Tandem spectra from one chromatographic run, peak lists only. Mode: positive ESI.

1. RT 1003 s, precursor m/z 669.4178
strong (>30%): 611.315 571.488
medium (5-30%): 651.384 549.506 539.358 612.315 572.528 652.512 609.523
weak (<5%): 293.202 311.299 267.245 253.149 439.277 593.320 413.337 544.490 411.136 545.661 425.342 581.415 537.480

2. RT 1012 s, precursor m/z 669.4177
strong (>30%): 571.572 545.565 544.572 611.489
medium (5-30%): 539.262 652.596 651.631 325.262 311.378 437.308 409.487 523.599 565.474 583.437 619.521 367.288 609.637 413.353 522.579 283.196 633.443 269.100

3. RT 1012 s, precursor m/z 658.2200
strong (>30%): 237.080 239.076 238.080
medium (5-30%): 163.061 311.099
weak (<5%): 313.096 312.099 181.071 165.057 281.051

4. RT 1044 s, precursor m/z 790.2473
strong (>30%): 355.070 237.080 341.018 359.029 285.010 281.051 299.062
medium (5-30%): 149.045 267.000 223.064 225.043 429.090 415.038 221.084
weak (<5%): 371.101 311.100 344.977 184.073 163.061 147.066 167.055 207.033

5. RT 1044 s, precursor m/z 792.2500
strong (>30%): 743.313 505.165 184.075 757.340
medium (5-30%): 431.127 742.485 503.182 504.216 521.195 429.107 447.180 430.179 355.144 371.143 281.047 373.208 357.106 446.162 356.131 283.146 445.145
weak (<5%): 520.241

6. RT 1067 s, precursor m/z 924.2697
strong (>30%): 355.071 283.019 359.028 341.018 285.010 281.051
medium (5-30%): 299.062 149.045 266.999 223.064 225.042 429.090 641.553
weak (<5%): 663.527 344.980 221.083 165.835 511.703 817.833 213.833 98.870 633.345

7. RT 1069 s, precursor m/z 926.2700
strong (>30%): 891.310 429.136
medium (5-30%): 431.164 355.079 890.277 430.082 371.114 356.170 357.053 445.241 341.121 373.167 372.196 343.185 653.331 447.127 505.201
weak (<5%): 504.151 281.196 503.066 652.233 446.095

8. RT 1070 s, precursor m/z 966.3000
strong (>30%): 848.535 906.482 947.731 835.515 948.832 868.527 907.761 878.561 678.719 605.199 790.683 677.488 836.575 550.409
medium (5-30%): 804.742 851.207 921.702 849.758 871.729 702.718 251.171 930.358

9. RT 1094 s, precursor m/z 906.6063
strong (>30%): 847.576 846.675 888.910 889.772 429.189 776.613 805.691 819.618 355.092 818.480
medium (5-30%): 870.536 808.593 884.119 286.988 538.511 844.543 855.428 502.303 861.753 625.647 876.467 590.362

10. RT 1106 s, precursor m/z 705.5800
strong (>30%): 184.073
medium (5-30%): 185.077 186.078
weak (<5%): 125.000 104.106

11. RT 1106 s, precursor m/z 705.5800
strong (>30%): 184.107
medium (5-30%): 185.052 186.068 687.710
weak (<5%): 686.692

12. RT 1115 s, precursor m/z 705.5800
strong (>30%): 184.073
medium (5-30%): 185.077 186.078
weak (<5%): 125.000

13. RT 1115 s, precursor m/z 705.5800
strong (>30%): 184.084
medium (5-30%): 185.072 687.802 186.067
weak (<5%): 686.704

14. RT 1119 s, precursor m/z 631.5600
strong (>30%): 342.310 341.378
medium (5-30%): 343.285 272.278 271.266
weak (<5%): 346.373 205.160 396.378 273.224 345.346 206.199 395.373 289.171

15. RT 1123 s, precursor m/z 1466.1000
strong (>30%): 733.666 732.750 734.594
medium (5-30%): 747.650 746.664 916.716 748.730
weak (<5%): 1407.233 915.746 917.750 1406.066 818.740

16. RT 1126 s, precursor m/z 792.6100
strong (>30%): 184.073 146.982 609.486
medium (5-30%): 549.488 571.469 770.503 587.504 476.314 478.329 459.221 695.461 574.278
weak (<5%): 711.431 477.228 345.211 765.469 550.498 125.000 95.085 733.480 282.044 343.193

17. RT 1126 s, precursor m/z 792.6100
strong (>30%): 734.616 733.581 754.600
medium (5-30%): 732.630 609.547 755.686 651.655 765.376
weak (<5%): 184.006 629.658 749.242 623.611 650.604 766.518 775.623 735.348 628.786 770.477

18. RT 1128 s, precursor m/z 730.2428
strong (>30%): 681.201
medium (5-30%): 237.105 184.086
weak (<5%): 311.153 711.662 371.106 385.222 445.137

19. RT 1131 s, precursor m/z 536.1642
strong (>30%): 281.051 299.062 415.037 149.045
medium (5-30%): 344.977 341.018 221.085 359.029 326.966 147.066 223.064 167.056
weak (<5%): 239.095 225.043 355.071 503.109 297.083 399.007 283.031

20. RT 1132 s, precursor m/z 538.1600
strong (>30%): 417.036 283.049 149.045 281.051 301.059 299.062 282.052 300.062
medium (5-30%): 346.974 151.042 343.016 416.037 221.085 167.056 147.066 361.027 223.065 328.964 415.037 344.976 150.044 345.977

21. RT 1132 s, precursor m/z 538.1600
strong (>30%): 521.223 505.176
medium (5-30%): 520.420 283.090 281.098
weak (<5%): 504.148 282.073 301.095 299.092 519.668 300.168

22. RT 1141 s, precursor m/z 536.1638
strong (>30%): 281.051 299.062 415.037 149.045
medium (5-30%): 344.977 221.085 341.018 359.029 326.966 223.064 147.066 167.056 239.095
weak (<5%): 225.043 503.109 355.070 297.082 399.007 283.030

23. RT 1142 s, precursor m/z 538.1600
strong (>30%): 417.036 283.049 301.059 149.045 281.051 299.062 282.052 300.062
medium (5-30%): 346.974 151.042 343.017 361.026 221.085 147.066 223.065 416.039 328.964 415.037 150.044 167.056 225.060 341.019

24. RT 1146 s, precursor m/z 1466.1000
strong (>30%): 733.673 732.728 734.620
medium (5-30%): 747.668 746.667 748.653 916.747
weak (<5%): 1407.110 915.755 917.720 1406.172 818.738

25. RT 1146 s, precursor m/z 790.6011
strong (>30%): 649.631
medium (5-30%): 605.668 732.679

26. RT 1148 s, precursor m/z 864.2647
strong (>30%): 184.073 355.070
medium (5-30%): 237.079 341.018 281.052 285.009 359.027 299.061 131.154 207.998 149.044
weak (<5%): 550.131 231.931 423.353 163.131 333.759 108.852 458.289 211.059 125.844 154.201 511.407

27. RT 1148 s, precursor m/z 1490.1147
strong (>30%): 758.634 732.630
medium (5-30%): 772.660 746.655 941.691 1431.131 915.683
weak (<5%): 843.804 817.743

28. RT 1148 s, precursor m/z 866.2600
strong (>30%): 817.236 355.126
medium (5-30%): 357.114 831.353 734.739 505.233 356.173 579.257 447.139 815.902 504.242 431.268 445.238 429.198 430.217 503.295 371.168 681.887 446.141 281.159 733.779 578.403

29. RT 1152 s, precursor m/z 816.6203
strong (>30%): 631.636 758.602
medium (5-30%): 675.584 630.639 629.648
weak (<5%): 772.970 756.695 476.428 341.344

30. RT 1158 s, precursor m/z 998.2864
strong (>30%): 964.286 429.139 355.110 503.100
medium (5-30%): 504.248 356.118 430.091 963.381 445.052 341.087 370.982 281.071 446.098 742.263 940.710 948.319 372.161 939.314
weak (<5%): 726.177 266.909 325.046 268.107

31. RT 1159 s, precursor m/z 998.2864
strong (>30%): 963.241 429.181 503.181 355.067 371.153
medium (5-30%): 445.139 281.162 341.068 961.998 267.034 299.026 519.262 724.278 359.059 324.966 725.254
weak (<5%): 961.085 222.975 577.198 947.156 946.300 325.655

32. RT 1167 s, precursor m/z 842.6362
strong (>30%): 783.590 784.721 657.672
medium (5-30%): 659.707 656.776 655.677 701.617 779.595
weak (<5%): 824.766 812.470 799.846 796.747 744.646 810.706 781.840 799.172 785.425 503.674 716.347 821.159 807.570 780.830

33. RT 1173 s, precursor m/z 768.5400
strong (>30%): 627.527 585.486 184.074
medium (5-30%): 340.293 146.982 339.289 626.523 709.478 341.296 563.504 768.551 625.521
weak (<5%): 266.257 203.180 95.085 119.086 265.253 109.101 331.283 204.183 185.078 330.279

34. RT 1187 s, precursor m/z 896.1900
strong (>30%): 879.092 789.155
medium (5-30%): 773.185 877.592 861.109 787.967
weak (<5%): 863.155 847.374 772.296 810.762 836.535 880.382 846.679 787.193 811.853 771.152 793.856 814.550 790.771 798.613 865.730 807.623

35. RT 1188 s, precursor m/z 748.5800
strong (>30%): 184.076
medium (5-30%): 185.057 624.568 623.572
weak (<5%): 186.054 364.325

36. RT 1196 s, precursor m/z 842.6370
strong (>30%): 657.607 784.636
medium (5-30%): 701.587 656.695 783.665
weak (<5%): 655.714 782.717 696.783 798.878 658.282 806.632 528.459 504.731 824.401 487.435 659.441 713.782 770.805 542.565 689.355

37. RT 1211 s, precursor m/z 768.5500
strong (>30%): 627.595 626.729 709.528 184.098
medium (5-30%): 625.808 585.577

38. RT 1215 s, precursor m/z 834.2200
strong (>30%): 774.583 184.061
medium (5-30%): 775.575 650.593 817.258 773.724 649.582 651.597
weak (<5%): 816.658 747.652 727.132 785.171 801.300 815.726 711.153 697.127 799.349

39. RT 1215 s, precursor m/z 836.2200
strong (>30%): 184.062 651.588
medium (5-30%): 819.163 776.581 777.642 629.569 818.167 185.133 749.596 208.027 738.671
weak (<5%): 775.648 650.497 801.297 713.105 803.325 787.203 793.437 748.674 652.631 729.387 554.293

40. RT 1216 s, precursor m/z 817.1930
strong (>30%): 757.603 758.603
medium (5-30%): 711.094 675.626 773.594 727.290 799.142 785.190 631.640 697.049
weak (<5%): 623.135 633.631 726.594 676.679 774.674 674.682 772.625 801.247 504.452 688.583 687.221 693.590

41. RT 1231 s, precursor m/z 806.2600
strong (>30%): 237.080
medium (5-30%): 238.080 239.076 623.502 146.982 311.098
weak (<5%): 601.519 747.494 223.064 163.061 312.100 313.097 207.069 225.043 313.275 184.073

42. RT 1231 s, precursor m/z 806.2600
strong (>30%): 757.231 747.615
medium (5-30%): 237.082 623.625
weak (<5%): 239.093 238.154 755.773 535.296 311.220

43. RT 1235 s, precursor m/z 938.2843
strong (>30%): 355.071 237.080 285.010 359.029 341.019 281.051 299.062
medium (5-30%): 149.045 266.999 225.043 223.064 429.089 221.085
weak (<5%): 415.035 207.031 780.265 746.810 111.870 537.721 675.796 848.031 706.899

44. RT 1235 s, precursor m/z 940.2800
strong (>30%): 891.179 431.109 429.068
medium (5-30%): 430.135 905.265 355.096 356.155 357.054 889.899 371.059 653.206 447.195 341.105 445.198 505.114 521.171 373.176 281.057 504.135
weak (<5%): 503.119 446.130 782.690

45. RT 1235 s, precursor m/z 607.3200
strong (>30%): 280.118 279.115 607.323
medium (5-30%): 281.121 223.052 298.129 297.125 224.055 344.089 343.086 336.181 241.063 494.194 495.196 361.097 362.101 550.257 242.067 335.177 438.132 400.153 418.163

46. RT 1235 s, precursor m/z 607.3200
strong (>30%): 280.125 279.131 550.280 494.206 551.265 336.211 335.199 241.044 298.127 297.130 495.212
medium (5-30%): 223.056 337.190 281.092 493.207 242.065 354.236 344.205 224.025 400.270 438.253 353.193

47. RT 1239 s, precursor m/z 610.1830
strong (>30%): 355.070 221.085
medium (5-30%): 285.010 281.051 299.062 149.045 400.985 239.095 415.037 266.999 418.996
weak (<5%): 344.977 147.066 225.043 489.056 167.056 326.966 339.039

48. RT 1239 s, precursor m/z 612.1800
strong (>30%): 357.068 355.070 356.071 221.085
medium (5-30%): 149.045 285.010 281.051 287.007 299.062 402.983 223.081 239.095 417.035 283.049 286.010 222.085 301.059 266.999 282.052 300.062 401.985 420.993

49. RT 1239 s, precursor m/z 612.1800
strong (>30%): 357.072 355.103 356.123
medium (5-30%): 579.168 373.117 221.113 281.110
weak (<5%): 371.126 595.194 578.093 372.121 283.041 282.073 223.123 222.097 357.678 594.415 267.008 268.999 417.065 491.112 299.026

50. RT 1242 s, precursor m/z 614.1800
strong (>30%): 357.068 359.066 358.068
medium (5-30%): 356.071 223.081 287.007 221.085 355.071 149.045 283.049 301.060 222.085 285.010 402.982 404.980 419.033 286.010 241.092 239.095 151.042 268.996 417.035

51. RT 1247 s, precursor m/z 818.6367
strong (>30%): 760.655 677.642
medium (5-30%): 633.699 184.126 676.655
weak (<5%): 504.369 552.595 761.314 775.687

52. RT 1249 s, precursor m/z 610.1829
strong (>30%): 355.070
medium (5-30%): 221.084 285.010 281.051 299.062 149.045 400.985 239.095 415.037 266.999 418.995
weak (<5%): 344.977 147.066 167.055 225.043 326.965 489.057 359.029

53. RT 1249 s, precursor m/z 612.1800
strong (>30%): 357.068 355.070 356.071 221.084
medium (5-30%): 285.010 402.983 149.045 287.007 281.051 417.035 283.049 223.081 301.059 299.062 239.095 222.085 266.999 286.010 300.063 268.997 420.993 282.052

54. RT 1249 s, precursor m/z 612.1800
strong (>30%): 357.092 355.088 356.113
medium (5-30%): 579.063 373.129
weak (<5%): 595.170 281.055 283.063 221.076 371.209 372.312 282.078 223.031 417.156 267.085 269.133 357.862 491.165 222.160

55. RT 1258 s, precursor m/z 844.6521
strong (>30%): 786.713 659.664
medium (5-30%): 703.441 785.862 784.661
weak (<5%): 701.905 814.871 504.451 826.671 661.532 808.644 657.710 658.767 506.526 836.231 825.312 810.941 507.487 824.220 476.322 532.640 533.507

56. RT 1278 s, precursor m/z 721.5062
strong (>30%): 580.607 184.105 609.263 473.769 597.552
medium (5-30%): 596.681 591.280 703.795 661.420 506.381 417.420 676.838 633.465 361.279 577.563 599.603 668.629 517.577 617.270 463.418 479.285 481.552

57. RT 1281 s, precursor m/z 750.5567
strong (>30%): 184.075
medium (5-30%): 185.084 625.608 626.609 651.622 663.540
weak (<5%): 652.692 186.154 732.798 364.279

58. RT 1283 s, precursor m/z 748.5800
strong (>30%): 184.033
medium (5-30%): 650.639 649.632

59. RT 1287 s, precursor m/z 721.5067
strong (>30%): 184.074
medium (5-30%): 185.078 186.077 129.044 641.284 626.175 405.888 534.695 243.204 133.136
weak (<5%): 546.862 103.121 164.857 640.287 164.847 162.043

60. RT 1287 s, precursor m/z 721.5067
strong (>30%): 184.078 580.666 578.750 185.010
medium (5-30%): 661.507 186.091 675.603 479.475 597.592 283.319 533.270 704.652 535.384 685.769 579.522 703.866 589.608 403.246 631.456 464.132 217.111 702.906

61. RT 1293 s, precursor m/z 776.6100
strong (>30%): 184.072
medium (5-30%): 185.030 651.618 652.595
weak (<5%): 186.026

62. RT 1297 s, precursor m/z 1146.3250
strong (>30%): 1112.364
medium (5-30%): 355.143 1111.175 356.153 430.058 816.176 371.161 429.082 445.150 1129.847 822.826 435.174 504.300 862.620 858.203 826.954 799.813 947.844 1128.966 1001.854 483.335 252.017

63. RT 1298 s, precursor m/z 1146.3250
strong (>30%): 1111.284 429.110
medium (5-30%): 355.166 1128.886 862.145 798.140 341.065 1058.209 577.442 834.729 786.255 740.248 835.769 721.864 445.227 860.894 1004.881 281.171 992.480 1085.716 838.725 1078.555

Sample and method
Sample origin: Homo sapiens
Acquired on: LTQ Orbitrap Velos
This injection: material: hepatocarcinoma cell line cells; extract: chloroform/methanol lipid phase (MPLEx); method: lipidomics LC-MS/MS positive mode, LTQ Orbitrap Velos; time: 24 h; treatment: Ebola virus infection
Study: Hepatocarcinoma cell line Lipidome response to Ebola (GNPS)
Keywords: omics, lipidomics, Ebola
